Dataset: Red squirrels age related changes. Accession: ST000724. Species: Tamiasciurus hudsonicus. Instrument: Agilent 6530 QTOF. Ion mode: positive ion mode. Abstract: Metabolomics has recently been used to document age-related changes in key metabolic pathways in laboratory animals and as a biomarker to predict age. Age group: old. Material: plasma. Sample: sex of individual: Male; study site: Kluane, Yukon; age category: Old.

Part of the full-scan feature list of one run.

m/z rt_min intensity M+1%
223.167 17.17 1.2e4 -
257.172 17.17 5.2e3 -
552.338 17.17 4.2e3 35
183.173 17.17 3.2e3 18
201.185 17.18 5.3e3 -
274.275 17.19 1.1e4 22
353.231 17.20 8.8e3 -
426.247 17.21 1.0e4 24
295.226 17.22 3.3e3 22
239.162 17.24 5.0e3 15
199.168 17.24 3.4e3 -
386.255 17.24 6.5e3 26
325.200 17.25 3.4e3 22
259.172 17.26 3.2e3 22
309.171 17.28 3.8e3 -
207.136 17.29 3.7e3 -
193.123 17.30 3.0e3 -
143.961 17.31 7.5e3 -
299.184 17.34 6.0e3 19
371.188 17.35 2.9e3 -
126.978 17.36 9.2e3 18
349.202 17.36 3.1e3 -
227.163 17.39 4.1e3 -
589.208 17.42 1.0e4 36
611.191 17.42 4.2e3 35
588.201 17.42 3.0e3 -
283.174 17.47 2.8e3 29
311.187 17.48 1.7e4 17
223.167 17.48 1.5e4 -
230.249 17.48 7.9e3 21
201.185 17.48 6.0e3 16
224.167 17.48 2.9e3 -
183.174 17.49 4.7e3 17
134.565 17.50 5.7e3 -
239.166 17.50 2.9e3 -
273.102 17.51 1.0e4 -
268.123 17.51 4.1e3 -
217.085 17.53 5.2e3 18
149.060 17.54 1.2e4 13
231.612 17.54 3.5e3 31
158.055 17.55 1.3e4 26
279.055 17.55 5.7e3 -
234.590 17.55 5.0e3 -
193.122 17.55 2.9e3 -
143.961 17.55 8.1e3 -
137.542 17.55 2.9e3 -
193.124 17.55 2.9e3 -
277.179 17.59 3.4e3 -
249.151 17.60 3.1e3 -
290.269 17.60 1.3e4 20
274.274 17.63 3.8e3 -
412.268 17.63 3.4e3 22
311.219 17.64 8.1e3 23
271.227 17.64 4.4e3 23
372.275 17.65 7.1e3 31
253.215 17.65 3.3e3 22
334.294 17.66 3.0e3 27
517.244 17.69 4.4e3 36
172.170 17.72 9.4e3 14
307.189 17.72 3.7e3 -
142.966 17.73 5.2e3 -
541.226 17.74 7.1e3 31
249.182 17.74 5.3e3 -
273.148 17.80 8.3e3 -
233.153 17.80 3.7e3 -
251.165 17.80 6.3e3 20
344.280 17.83 1.5e4 25
279.099 17.83 9.1e3 18
225.094 17.83 3.5e3 -
279.102 17.84 8.0e3 21
295.191 17.85 7.5e3 19
473.344 17.85 7.5e3 -
429.319 17.85 4.5e3 -
430.317 17.85 4.4e3 30
158.998 17.86 1.2e4 -
943.991 17.86 5.8e3 22
143.032 17.86 5.2e3 -
317.192 17.86 3.8e3 -
959.964 17.86 3.0e3 -
357.205 17.87 3.4e3 -
230.248 17.88 1.3e4 18
386.262 17.89 3.1e3 -
97.970 17.90 6.3e3 -
140.993 17.91 2.9e3 -
743.311 17.92 4.5e3 35
153.127 17.92 3.9e3 -
275.163 17.92 3.1e3 18
256.077 17.92 2.9e3 -
171.138 17.93 5.7e3 -
266.086 17.93 3.0e3 -
269.176 17.98 1.6e4 16
427.247 17.98 1.3e4 27
251.165 17.98 1.3e4 18
344.227 17.98 6.2e3 26
221.152 17.99 4.0e3 -
529.314 18.02 1.1e4 33
435.289 18.02 3.2e3 37
816.831 18.03 3.7e3 -
820.581 18.04 1.8e4 87
824.821 18.04 1.5e4 20
820.331 18.04 1.0e4 -
824.323 18.04 8.6e3 -
816.579 18.04 7.7e3 -
825.323 18.04 7.3e3 -
828.315 18.04 7.2e3 109
479.336 18.04 4.6e3 32
828.060 18.04 3.3e3 -
820.830 18.05 1.8e4 62
824.572 18.05 1.4e4 84
828.565 18.05 7.9e3 71
519.330 18.05 7.7e3 37
409.260 18.05 5.1e3 32
660.058 18.05 4.9e3 -
659.857 18.05 4.3e3 22
660.258 18.05 3.6e3 -
368.281 18.05 6.5e3 -
143.959 18.10 7.7e3 -
280.189 18.10 2.9e3 -
231.137 18.11 4.9e3 18
351.216 18.11 3.8e3 28
229.088 18.12 6.7e3 20
344.281 18.14 8.5e3 25
261.184 18.14 3.1e3 -
566.355 18.15 1.6e4 33
241.180 18.15 2.9e3 -
267.160 18.15 4.7e3 22
281.176 18.15 4.1e3 -
129.983 18.15 2.9e3 -
309.205 18.17 1.6e4 19
269.211 18.17 3.7e3 22
373.204 18.20 2.8e3 28
274.181 18.20 4.9e3 30
291.193 18.21 4.2e3 -
140.989 18.21 3.1e3 -
142.969 18.23 4.2e3 -
955.124 18.24 7.5e3 -
955.324 18.24 5.0e3 -
795.770 18.24 4.3e3 78
954.526 18.25 6.0e3 -
954.724 18.25 8.4e3 21
355.190 18.25 4.6e3 27
795.605 18.25 3.1e3 128
954.924 18.26 8.6e3 -
225.147 18.26 6.8e3 -
297.187 18.26 6.0e3 26
139.966 18.27 3.5e3 -
955.523 18.28 3.3e3 -
158.010 18.28 2.9e3 -
363.101 18.29 4.9e3 29
357.205 18.30 7.6e3 25
341.119 18.30 5.8e3 27
237.151 18.30 5.3e3 16
155.143 18.31 2.9e3 -
235.134 18.32 1.3e4 15
315.125 18.32 3.1e3 -
289.143 18.33 1.6e4 16
149.060 18.33 5.8e3 15
447.273 18.33 4.2e3 28
267.162 18.33 3.9e3 25
389.270 18.33 3.7e3 37
371.259 18.34 6.1e3 31
199.170 18.34 5.0e3 14
111.117 18.34 5.0e3 11
418.262 18.36 4.7e3 -
207.136 18.37 3.5e3 -
497.347 18.38 3.2e3 -
519.330 18.39 3.7e3 25
373.273 18.40 3.6e3 27
382.296 18.41 3.9e3 29
183.138 18.43 7.6e3 -
273.148 18.44 3.0e3 -
283.204 18.45 4.7e3 -
309.205 18.45 3.4e3 22
616.179 18.46 5.8e3 -
828.897 18.47 3.0e3 94
817.909 18.49 3.4e3 71
557.255 18.50 3.5e3 50
806.917 18.50 3.5e3 82
535.773 18.50 3.1e3 -
560.264 18.50 1.4e4 33
535.300 18.50 5.5e3 -
633.258 18.50 3.1e3 51
570.219 18.51 1.7e4 33
572.228 18.51 5.9e3 35
818.410 18.51 3.4e3 71
814.899 18.51 3.0e3 99
273.113 18.51 2.9e3 -
569.213 18.52 1.1e4 -
807.418 18.52 3.3e3 86
237.150 18.53 4.8e3 -
477.300 18.53 3.9e3 -
803.910 18.53 3.0e3 65
469.188 18.54 2.9e3 -
357.205 18.55 5.8e3 24
297.207 18.55 4.1e3 -
285.104 18.56 4.7e3 22
254.085 18.56 3.5e3 -
317.211 18.56 2.8e3 -
974.486 18.58 3.1e3 59
419.209 18.59 1.2e4 25
